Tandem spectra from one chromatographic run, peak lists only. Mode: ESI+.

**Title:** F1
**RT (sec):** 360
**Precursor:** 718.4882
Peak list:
[119.088, 66],
[125.866, 63],
[137.133, 107],
[184.069, 77],
[184.102, 113],
[199.126, 69],
[202.102, 119],
[219.014, 92],
[239.235, 63],
[261.235, 68],
[297.275, 75],
[304.286, 999],
[304.371, 89],
[305.286, 367],
[328.932, 78],
[332.084, 69],
[414.266, 65],
[416.198, 72],
[416.227, 74],
[424.975, 65],
[437.197, 295],
[489.120, 84],
[496.157, 63],
[511.213, 65],
[512.531, 78],
[515.059, 63],
[536.260, 66],
[563.152, 69],
[564.839, 69],
[576.502, 78],
[576.533, 68],
[578.531, 77],
[579.494, 71],
[593.837, 83],
[623.009, 71],
[624.026, 68]
$$$$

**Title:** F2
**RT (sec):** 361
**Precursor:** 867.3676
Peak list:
[119.084, 90],
[133.085, 93],
[146.052, 70],
[173.126, 73],
[191.020, 58],
[229.088, 76],
[236.922, 80],
[304.287, 74],
[319.153, 63],
[336.172, 56],
[339.075, 57],
[412.839, 78],
[414.748, 60],
[437.194, 268],
[453.169, 999],
[454.168, 462],
[455.165, 114],
[456.175, 73],
[500.995, 80],
[501.048, 74],
[507.261, 71],
[578.633, 76],
[586.232, 56],
[587.532, 67],
[623.123, 73],
[623.332, 58],
[669.097, 74],
[679.083, 64],
[683.109, 56],
[684.772, 85],
[711.007, 88],
[787.603, 58],
[794.423, 83],
[814.733, 61],
[828.018, 56],
[865.704, 63]
$$$$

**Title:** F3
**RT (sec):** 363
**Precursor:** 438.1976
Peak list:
[97.002, 49],
[107.090, 68],
[119.084, 54],
[119.888, 64],
[120.086, 56],
[124.132, 67],
[132.982, 60],
[133.103, 65],
[136.078, 54],
[138.096, 63],
[161.089, 60],
[164.924, 51],
[165.059, 87],
[177.056, 68],
[186.907, 60],
[192.937, 56],
[198.824, 55],
[247.796, 65],
[268.983, 51],
[270.920, 51],
[277.110, 57],
[287.096, 59],
[287.837, 69],
[303.121, 186],
[304.118, 68],
[305.127, 46],
[324.785, 51],
[327.186, 47],
[344.717, 47],
[345.319, 48],
[379.164, 46],
[407.195, 90],
[430.980, 47],
[432.165, 57],
[436.274, 83],
[438.197, 999]
$$$$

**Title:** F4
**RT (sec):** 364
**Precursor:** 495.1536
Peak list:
[90.976, 139],
[94.994, 97],
[134.071, 119],
[185.050, 155],
[187.051, 65],
[202.108, 139],
[204.131, 108],
[208.979, 121],
[217.120, 76],
[245.150, 103],
[253.040, 92],
[291.053, 88],
[291.152, 99],
[295.195, 99],
[303.075, 137],
[303.125, 83],
[305.217, 121],
[308.889, 76],
[327.007, 115],
[327.125, 90],
[334.879, 79],
[340.079, 101],
[350.015, 103],
[355.290, 112],
[362.142, 90],
[369.197, 70],
[395.346, 83],
[420.729, 110],
[437.192, 999],
[437.337, 83],
[438.201, 207],
[438.889, 76],
[439.193, 97],
[440.202, 92],
[453.142, 108],
[471.166, 79]
$$$$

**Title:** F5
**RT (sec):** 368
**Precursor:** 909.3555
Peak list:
[120.088, 40],
[130.100, 50],
[135.011, 45],
[138.005, 51],
[180.063, 42],
[185.161, 45],
[188.817, 48],
[223.056, 37],
[274.910, 39],
[325.122, 48],
[336.255, 50],
[401.201, 39],
[436.132, 55],
[437.194, 999],
[437.255, 50],
[437.316, 41],
[437.495, 46],
[437.732, 39],
[438.194, 288],
[439.193, 116],
[440.002, 39],
[453.173, 40],
[491.121, 61],
[492.133, 64],
[495.090, 39],
[495.153, 123],
[498.107, 37],
[498.142, 37],
[499.166, 106],
[499.239, 39],
[500.145, 55],
[553.371, 41],
[627.527, 43],
[649.502, 43],
[677.535, 42],
[743.041, 41]
$$$$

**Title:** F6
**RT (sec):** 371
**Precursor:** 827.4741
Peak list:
[91.031, 166],
[104.103, 130],
[135.016, 153],
[149.019, 104],
[184.105, 128],
[191.077, 108],
[213.974, 128],
[216.915, 104],
[244.074, 110],
[247.105, 119],
[252.266, 117],
[267.021, 126],
[274.900, 108],
[283.018, 110],
[314.162, 95],
[339.954, 91],
[349.157, 133],
[354.324, 115],
[389.420, 155],
[416.178, 104],
[432.896, 91],
[437.192, 999],
[438.200, 491],
[472.055, 93],
[514.919, 108],
[517.846, 128],
[551.525, 91],
[555.257, 102],
[602.773, 93],
[606.826, 102],
[627.213, 91],
[630.633, 97],
[632.614, 97],
[633.037, 128],
[641.004, 102],
[738.475, 126]
$$$$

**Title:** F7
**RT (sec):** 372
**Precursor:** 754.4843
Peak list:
[85.874, 79],
[116.111, 78],
[119.084, 90],
[135.085, 91],
[140.069, 171],
[142.155, 86],
[184.075, 104],
[193.053, 93],
[230.115, 76],
[231.075, 83],
[259.170, 91],
[274.060, 88],
[282.907, 128],
[314.151, 105],
[328.248, 74],
[346.965, 79],
[355.234, 90],
[385.210, 78],
[398.213, 76],
[414.869, 76],
[415.205, 98],
[437.192, 999],
[437.261, 76],
[438.098, 85],
[438.195, 310],
[438.298, 110],
[439.202, 166],
[448.764, 88],
[460.888, 74],
[473.888, 93],
[481.208, 95],
[492.652, 78],
[496.143, 102],
[571.534, 86],
[589.263, 104],
[650.947, 83]
$$$$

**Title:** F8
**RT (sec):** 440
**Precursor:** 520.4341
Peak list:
[66.884, 40],
[99.122, 56],
[120.990, 61],
[125.002, 50],
[133.083, 45],
[147.017, 45],
[149.020, 49],
[149.070, 40],
[159.122, 54],
[170.017, 59],
[184.073, 349],
[184.985, 29],
[201.013, 46],
[212.085, 50],
[238.783, 66],
[239.087, 77],
[240.069, 33],
[242.284, 999],
[243.286, 247],
[244.838, 35],
[270.243, 41],
[275.124, 49],
[294.021, 34],
[327.003, 53],
[346.942, 31],
[347.324, 28],
[383.924, 27],
[430.323, 39],
[441.374, 40],
[447.295, 48],
[459.208, 28],
[468.249, 42],
[503.418, 40],
[518.457, 30]
$$$$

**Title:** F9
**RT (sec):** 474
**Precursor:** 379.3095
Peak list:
[105.028, 113],
[108.118, 86],
[117.017, 128],
[149.027, 102],
[163.114, 63],
[182.084, 234],
[182.109, 89],
[184.073, 104],
[184.113, 108],
[185.099, 93],
[195.094, 86],
[196.103, 86],
[232.082, 93],
[238.136, 60],
[264.267, 95],
[316.159, 80],
[338.227, 67],
[343.224, 84],
[344.219, 80],
[344.249, 86],
[379.310, 999]
$$$$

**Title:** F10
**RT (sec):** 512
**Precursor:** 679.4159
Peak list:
[84.080, 139],
[86.093, 88],
[118.090, 115],
[134.998, 79],
[147.012, 89],
[184.073, 304],
[185.080, 91],
[186.081, 77],
[214.108, 83],
[219.196, 107],
[235.133, 95],
[250.180, 86],
[283.322, 77],
[305.840, 79],
[313.264, 84],
[325.162, 86],
[325.193, 110],
[334.174, 83],
[338.234, 112],
[351.240, 83],
[353.263, 81],
[355.230, 89],
[379.156, 93],
[393.834, 89],
[470.834, 84],
[496.248, 88],
[497.287, 83],
[518.494, 79],
[536.504, 83],
[551.332, 110],
[566.334, 81],
[589.418, 79],
[608.412, 88],
[641.367, 95],
[663.484, 95],
[679.420, 999]
$$$$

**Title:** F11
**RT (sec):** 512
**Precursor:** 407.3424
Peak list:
[107.081, 43],
[124.998, 32],
[133.081, 116],
[134.105, 27],
[182.082, 76],
[183.086, 52],
[184.074, 39],
[186.074, 47],
[195.119, 54],
[196.092, 47],
[199.149, 42],
[229.995, 27],
[233.153, 60],
[237.140, 32],
[249.128, 32],
[250.259, 28],
[251.165, 42],
[264.267, 34],
[282.166, 32],
[308.229, 36],
[321.245, 42],
[330.864, 38],
[350.187, 39],
[359.277, 36],
[359.827, 45],
[363.350, 38],
[386.359, 26],
[389.358, 37],
[389.479, 37],
[391.317, 42],
[400.446, 31],
[405.197, 27],
[405.285, 21],
[405.331, 60],
[405.373, 43],
[407.343, 999]
$$$$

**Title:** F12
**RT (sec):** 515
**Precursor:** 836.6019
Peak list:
[86.097, 56],
[125.001, 64],
[155.078, 56],
[164.993, 56],
[184.074, 999],
[185.072, 91],
[204.080, 71],
[274.963, 58],
[283.021, 58],
[293.211, 76],
[297.289, 91],
[314.271, 57],
[341.304, 58],
[361.284, 60],
[425.164, 57],
[443.323, 67],
[476.332, 56],
[479.364, 62],
[481.234, 64],
[481.291, 57],
[495.179, 57],
[505.313, 60],
[517.389, 73],
[554.255, 58],
[555.590, 58],
[617.494, 66],
[650.520, 108],
[656.665, 66],
[678.463, 89],
[718.508, 66],
[781.598, 70],
[818.582, 84],
[833.530, 63],
[833.577, 98],
[834.586, 64],
[836.591, 212]
$$$$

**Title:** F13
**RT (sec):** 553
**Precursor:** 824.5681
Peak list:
[87.042, 92],
[104.105, 98],
[174.137, 90],
[184.071, 999],
[185.074, 153],
[249.144, 92],
[264.267, 173],
[282.273, 100],
[282.306, 115],
[283.995, 97],
[293.211, 89],
[367.332, 89],
[385.382, 95],
[396.351, 129],
[526.376, 114],
[530.398, 103],
[535.427, 94],
[538.269, 104],
[551.496, 111],
[578.516, 92],
[618.628, 122],
[630.626, 184],
[642.490, 139],
[643.523, 98],
[645.501, 89],
[648.623, 157],
[665.431, 108],
[697.494, 111],
[705.580, 92],
[757.567, 111],
[758.330, 104],
[765.507, 159],
[767.451, 114],
[808.610, 89],
[820.639, 90],
[824.561, 164]
$$$$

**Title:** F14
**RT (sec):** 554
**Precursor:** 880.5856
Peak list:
[99.118, 172],
[104.103, 127],
[146.982, 177],
[185.072, 150],
[221.063, 140],
[239.236, 129],
[252.275, 124],
[267.997, 160],
[283.999, 226],
[285.001, 132],
[294.120, 145],
[295.233, 170],
[305.002, 147],
[305.980, 388],
[306.988, 157],
[334.177, 165],
[423.755, 132],
[449.013, 142],
[577.523, 264],
[579.518, 183],
[600.516, 177],
[603.528, 999],
[604.530, 390],
[606.551, 215],
[616.522, 155],
[617.513, 170],
[739.605, 170],
[742.559, 205],
[756.548, 147],
[763.476, 145],
[783.558, 134],
[809.471, 172],
[811.617, 127],
[812.536, 170],
[824.584, 137],
[842.508, 137]
$$$$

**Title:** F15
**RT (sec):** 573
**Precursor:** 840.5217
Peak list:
[86.097, 133],
[146.983, 142],
[169.119, 140],
[175.141, 117],
[184.072, 999],
[185.073, 233],
[197.838, 126],
[262.052, 121],
[263.247, 128],
[264.264, 140],
[292.309, 124],
[305.980, 121],
[383.282, 198],
[391.337, 126],
[444.362, 133],
[459.933, 133],
[467.098, 119],
[523.234, 147],
[577.521, 215],
[579.517, 138],
[607.552, 159],
[642.621, 138],
[653.559, 142],
[656.602, 124],
[657.506, 142],
[682.486, 149],
[748.655, 121],
[780.590, 163],
[781.586, 128],
[782.572, 712],
[783.582, 245],
[786.616, 126],
[798.935, 119],
[805.438, 124],
[824.579, 131],
[838.537, 222]
$$$$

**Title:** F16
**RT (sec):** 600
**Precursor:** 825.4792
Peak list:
[104.109, 120],
[145.994, 106],
[148.120, 108],
[184.073, 352],
[241.147, 116],
[251.206, 122],
[259.116, 140],
[264.268, 292],
[303.986, 122],
[305.980, 999],
[306.974, 182],
[315.004, 102],
[389.212, 104],
[441.258, 102],
[509.394, 108],
[524.394, 118],
[548.257, 166],
[552.510, 104],
[573.480, 102],
[624.439, 104],
[628.653, 114],
[630.621, 286],
[631.627, 194],
[639.492, 124],
[648.620, 172],
[665.476, 110],
[707.548, 116],
[757.559, 126],
[760.490, 112],
[763.490, 146],
[808.571, 112],
[811.675, 104],
[822.647, 158],
[822.884, 106],
[823.594, 160],
[825.489, 226]
$$$$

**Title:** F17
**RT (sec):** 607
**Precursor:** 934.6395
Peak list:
[177.172, 151],
[184.075, 146],
[259.170, 341],
[259.213, 155],
[386.226, 135],
[415.174, 377],
[415.244, 144],
[471.238, 897],
[472.241, 286],
[527.300, 999],
[527.421, 166],
[528.308, 397],
[563.224, 146],
[581.234, 824],
[582.260, 199],
[583.252, 202],
[583.364, 540],
[584.368, 157],
[585.379, 168],
[602.427, 144],
[606.464, 144],
[617.529, 142],
[637.294, 461],
[638.302, 241],
[640.438, 284],
[675.339, 288],
[676.355, 144],
[693.364, 567],
[694.365, 379],
[731.410, 188],
[732.427, 239],
[749.426, 698],
[750.429, 374],
[751.444, 190],
[763.489, 144],
[843.542, 279]
$$$$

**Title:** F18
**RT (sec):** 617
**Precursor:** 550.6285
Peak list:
[116.058, 157],
[117.095, 140],
[119.078, 115],
[120.088, 120],
[126.093, 159],
[133.090, 130],
[141.129, 142],
[181.083, 118],
[191.028, 154],
[193.064, 135],
[199.157, 122],
[210.183, 414],
[211.190, 130],
[227.197, 130],
[237.238, 176],
[252.266, 272],
[258.822, 122],
[263.018, 140],
[263.131, 145],
[264.274, 424],
[278.256, 152],
[278.299, 127],
[280.266, 127],
[281.325, 176],
[282.284, 448],
[285.011, 127],
[295.274, 220],
[296.262, 238],
[296.330, 191],
[352.982, 166],
[384.895, 127],
[466.355, 179],
[491.264, 118],
[529.542, 147],
[548.496, 120],
[550.632, 999]
$$$$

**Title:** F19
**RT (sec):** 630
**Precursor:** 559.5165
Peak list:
[115.077, 30],
[145.114, 43],
[166.082, 27],
[168.092, 29],
[170.962, 33],
[184.075, 45],
[205.098, 31],
[242.282, 30],
[249.147, 38],
[253.252, 29],
[269.297, 30],
[274.268, 38],
[279.225, 37],
[283.269, 37],
[310.319, 29],
[311.308, 32],
[315.142, 34],
[322.136, 38],
[327.345, 36],
[360.312, 42],
[374.229, 32],
[411.157, 34],
[427.241, 30],
[453.252, 26],
[475.933, 29],
[478.165, 29],
[495.436, 30],
[516.210, 29],
[517.408, 31],
[519.411, 38],
[543.497, 28],
[549.553, 38],
[550.322, 40],
[556.518, 29],
[557.264, 36],
[559.519, 999]
$$$$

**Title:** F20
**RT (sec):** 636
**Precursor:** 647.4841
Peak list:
[107.090, 151],
[109.073, 167],
[111.063, 148],
[117.090, 191],
[121.062, 158],
[127.111, 144],
[151.172, 137],
[153.089, 158],
[172.113, 155],
[177.093, 170],
[207.106, 134],
[214.096, 139],
[252.270, 240],
[253.078, 137],
[261.167, 167],
[262.249, 302],
[264.268, 245],
[265.267, 160],
[280.255, 132],
[282.280, 264],
[287.263, 127],
[335.216, 174],
[336.222, 134],
[337.191, 144],
[338.277, 137],
[351.251, 127],
[353.112, 148],
[376.840, 144],
[408.331, 134],
[469.374, 127],
[509.434, 165],
[588.536, 165],
[645.470, 622],
[645.539, 137],
[645.592, 186],
[647.481, 999]
$$$$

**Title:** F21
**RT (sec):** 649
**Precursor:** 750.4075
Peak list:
[78.896, 94],
[87.039, 112],
[115.077, 97],
[117.089, 119],
[157.118, 160],
[158.959, 116],
[159.080, 110],
[184.073, 274],
[185.086, 112],
[189.112, 101],
[203.141, 114],
[221.226, 105],
[235.160, 108],
[256.180, 118],
[261.170, 231],
[275.342, 94],
[289.191, 121],
[291.216, 103],
[305.107, 114],
[319.207, 97],
[351.251, 101],
[456.381, 121],
[461.371, 107],
[537.476, 116],
[545.367, 108],
[595.456, 101],
[607.547, 118],
[631.448, 132],
[682.523, 130],
[709.383, 999],
[709.490, 123],
[710.382, 516],
[711.383, 433],
[711.449, 158],
[712.379, 195],
[747.945, 105]
$$$$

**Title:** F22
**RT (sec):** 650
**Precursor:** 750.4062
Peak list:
[87.042, 163],
[101.099, 77],
[116.028, 78],
[117.089, 141],
[123.116, 75],
[125.977, 72],
[174.150, 87],
[181.056, 97],
[184.038, 80],
[184.074, 124],
[199.143, 77],
[203.128, 206],
[224.174, 78],
[226.224, 64],
[227.199, 69],
[233.174, 81],
[243.202, 69],
[253.074, 90],
[264.261, 64],
[287.237, 71],
[369.285, 80],
[415.826, 85],
[462.336, 73],
[528.783, 80],
[588.491, 73],
[620.531, 82],
[627.433, 81],
[694.513, 95],
[708.132, 67],
[709.196, 69],
[709.375, 999],
[710.386, 450],
[711.381, 410],
[712.384, 133],
[712.530, 72],
[746.850, 77]
$$$$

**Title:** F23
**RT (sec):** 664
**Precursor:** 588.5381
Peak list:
[87.046, 154],
[90.984, 108],
[109.096, 122],
[112.054, 145],
[115.118, 177],
[121.114, 149],
[133.104, 172],
[152.105, 142],
[153.090, 117],
[175.154, 129],
[176.068, 133],
[192.184, 113],
[195.122, 108],
[197.196, 124],
[216.184, 122],
[219.190, 138],
[255.249, 113],
[261.245, 133],
[265.251, 113],
[271.123, 152],
[284.287, 119],
[302.245, 138],
[327.331, 131],
[329.239, 126],
[334.312, 106],
[335.258, 117],
[348.248, 108],
[385.355, 126],
[390.335, 133],
[401.150, 129],
[401.337, 140],
[407.473, 117],
[420.859, 108],
[573.490, 135],
[586.567, 126],
[588.540, 999]
$$$$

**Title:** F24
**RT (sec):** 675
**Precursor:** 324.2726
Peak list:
[82.946, 100],
[91.054, 134],
[99.017, 112],
[100.027, 97],
[109.098, 95],
[112.022, 195],
[113.035, 122],
[128.052, 102],
[142.065, 57],
[148.089, 55],
[161.132, 106],
[170.850, 100],
[196.106, 83],
[199.233, 102],
[210.211, 71],
[225.134, 104],
[229.112, 112],
[239.171, 134],
[249.725, 79],
[269.137, 93],
[275.102, 122],
[324.271, 999]
$$$$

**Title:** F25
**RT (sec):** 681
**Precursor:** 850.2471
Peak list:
[86.098, 150],
[178.124, 144],
[185.075, 171],
[223.065, 290],
[224.060, 229],
[233.181, 162],
[268.977, 168],
[291.189, 148],
[297.087, 330],
[299.064, 256],
[312.287, 144],
[341.020, 303],
[355.004, 144],
[355.070, 999],
[356.071, 238],
[357.067, 440],
[359.030, 409],
[371.107, 343],
[372.102, 328],
[373.093, 180],
[415.050, 144],
[416.034, 240],
[429.088, 245],
[430.092, 157],
[445.116, 260],
[503.105, 162],
[595.519, 141],
[599.496, 159],
[721.477, 175],
[723.506, 164],
[780.546, 303],
[781.553, 283],
[782.570, 409],
[783.577, 141],
[784.586, 159],
[808.000, 200]
$$$$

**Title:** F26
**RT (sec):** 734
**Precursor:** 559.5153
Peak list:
[89.060, 97],
[120.987, 113],
[124.117, 104],
[132.984, 109],
[161.107, 126],
[177.111, 115],
[179.074, 91],
[192.021, 148],
[202.167, 113],
[237.094, 137],
[255.245, 113],
[280.269, 102],
[284.266, 135],
[304.024, 91],
[305.009, 122],
[306.173, 151],
[308.295, 82],
[358.060, 115],
[358.373, 113],
[361.170, 111],
[397.000, 95],
[420.378, 91],
[433.020, 73],
[443.306, 89],
[458.314, 120],
[461.409, 137],
[473.455, 73],
[512.396, 117],
[515.329, 233],
[517.434, 100],
[556.395, 93],
[556.581, 106],
[557.446, 95],
[557.544, 102],
[557.592, 117],
[559.523, 999]
$$$$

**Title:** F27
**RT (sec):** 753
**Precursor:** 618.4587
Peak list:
[116.049, 134],
[133.087, 140],
[148.988, 183],
[149.136, 145],
[151.074, 96],
[175.125, 148],
[219.055, 129],
[219.093, 110],
[247.014, 112],
[264.277, 126],
[310.316, 107],
[334.799, 96],
[349.157, 134],
[353.991, 148],
[358.354, 150],
[358.715, 110],
[410.194, 120],
[443.051, 104],
[453.399, 107],
[472.033, 159],
[479.134, 214],
[490.289, 110],
[514.531, 142],
[539.981, 112],
[540.928, 99],
[545.287, 150],
[552.282, 126],
[560.049, 126],
[560.421, 123],
[560.501, 999],
[561.507, 594],
[562.507, 131],
[584.548, 110],
[615.577, 170],
[615.631, 230],
[616.581, 235]
$$$$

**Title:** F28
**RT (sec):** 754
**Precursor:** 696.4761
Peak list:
[56.084, 98],
[87.047, 135],
[101.095, 81],
[117.091, 70],
[119.084, 72],
[145.086, 65],
[146.095, 67],
[158.967, 59],
[161.130, 60],
[175.130, 143],
[181.051, 58],
[203.124, 67],
[204.128, 61],
[242.286, 65],
[262.168, 70],
[287.274, 63],
[291.213, 61],
[311.292, 84],
[319.207, 61],
[327.262, 74],
[395.261, 123],
[404.737, 63],
[410.400, 61],
[429.281, 61],
[439.323, 101],
[462.401, 63],
[535.294, 61],
[560.500, 999],
[561.500, 446],
[562.516, 64],
[590.509, 67],
[634.504, 70],
[634.589, 59],
[675.669, 59],
[693.616, 124],
[694.647, 125]
$$$$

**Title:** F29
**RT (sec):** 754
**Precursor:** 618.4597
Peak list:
[82.944, 131],
[99.082, 147],
[127.109, 103],
[158.967, 107],
[161.132, 101],
[197.129, 129],
[204.157, 147],
[210.996, 87],
[242.140, 111],
[250.190, 83],
[250.253, 109],
[252.067, 107],
[264.264, 127],
[266.190, 83],
[283.260, 141],
[302.055, 119],
[309.273, 85],
[333.212, 101],
[346.344, 95],
[356.348, 95],
[470.364, 155],
[476.189, 91],
[527.353, 105],
[529.551, 129],
[557.893, 97],
[560.281, 121],
[560.441, 113],
[560.497, 999],
[560.588, 113],
[561.500, 568],
[562.501, 256],
[580.964, 79],
[590.504, 107],
[615.569, 175],
[616.507, 87],
[616.585, 203]
$$$$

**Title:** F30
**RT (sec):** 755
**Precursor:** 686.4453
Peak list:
[72.077, 88],
[87.044, 156],
[95.083, 128],
[117.088, 130],
[125.086, 84],
[131.029, 110],
[167.199, 84],
[249.128, 125],
[255.223, 101],
[264.274, 106],
[311.294, 86],
[354.216, 112],
[359.036, 92],
[369.346, 119],
[425.328, 110],
[433.323, 130],
[467.364, 130],
[483.242, 112],
[483.386, 110],
[493.177, 150],
[526.486, 92],
[549.539, 84],
[560.503, 999],
[560.565, 145],
[561.500, 539],
[562.499, 132],
[562.584, 112],
[619.545, 90],
[621.021, 117],
[631.408, 103],
[649.736, 95],
[670.127, 90],
[682.655, 128],
[684.561, 119],
[684.657, 90],
[684.731, 112]
$$$$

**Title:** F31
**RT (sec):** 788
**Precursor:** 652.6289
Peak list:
[118.142, 127],
[137.129, 90],
[147.116, 96],
[161.137, 92],
[179.005, 127],
[226.951, 94],
[233.226, 129],
[243.938, 115],
[252.272, 188],
[253.267, 102],
[256.126, 127],
[261.229, 113],
[264.271, 999],
[265.271, 231],
[265.297, 163],
[266.278, 123],
[269.235, 121],
[282.279, 181],
[283.281, 111],
[291.223, 138],
[297.270, 154],
[317.324, 96],
[325.327, 102],
[341.308, 115],
[353.262, 102],
[379.148, 119],
[594.598, 90],
[605.623, 108],
[607.576, 92],
[613.603, 102],
[616.596, 127],
[617.598, 123],
[630.614, 106],
[632.601, 96],
[634.612, 115],
[649.614, 167]
$$$$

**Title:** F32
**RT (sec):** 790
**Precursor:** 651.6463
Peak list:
[87.042, 104],
[97.101, 145],
[111.120, 122],
[135.113, 133],
[177.111, 90],
[236.158, 90],
[247.246, 104],
[252.269, 228],
[253.287, 147],
[264.269, 999],
[265.268, 362],
[268.273, 88],
[282.279, 246],
[284.820, 95],
[309.091, 99],
[314.271, 104],
[321.006, 115],
[338.999, 106],
[341.305, 226],
[347.280, 190],
[371.362, 93],
[388.938, 113],
[394.355, 90],
[409.462, 90],
[411.483, 140],
[468.899, 81],
[529.318, 93],
[539.459, 88],
[605.608, 95],
[613.450, 131],
[617.603, 99],
[619.516, 124],
[635.613, 99],
[648.662, 84],
[649.477, 102],
[649.736, 90]
$$$$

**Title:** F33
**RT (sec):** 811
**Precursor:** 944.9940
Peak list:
[181.134, 293],
[244.929, 191],
[418.155, 183],
[467.260, 276],
[484.790, 187],
[493.839, 203],
[500.230, 231],
[536.683, 171],
[538.407, 211],
[544.818, 167],
[565.127, 211],
[580.738, 171],
[588.072, 175],
[590.156, 171],
[599.508, 179],
[617.746, 179],
[634.768, 179],
[700.861, 183],
[702.009, 195],
[703.015, 179],
[734.704, 171],
[754.720, 195],
[778.042, 191],
[781.522, 191],
[814.647, 264],
[814.874, 244],
[825.697, 171],
[839.618, 187],
[871.644, 211],
[876.487, 223],
[878.059, 175],
[882.589, 195],
[897.658, 171],
[942.900, 244],
[942.961, 240],
[944.995, 999]
$$$$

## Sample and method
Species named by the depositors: Homo sapiens
Mass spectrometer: maXis
Preparation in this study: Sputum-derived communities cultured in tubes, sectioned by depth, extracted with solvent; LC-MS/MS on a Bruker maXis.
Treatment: untreated
Material: sputum culture section
Title: 3D WinCF Tubes
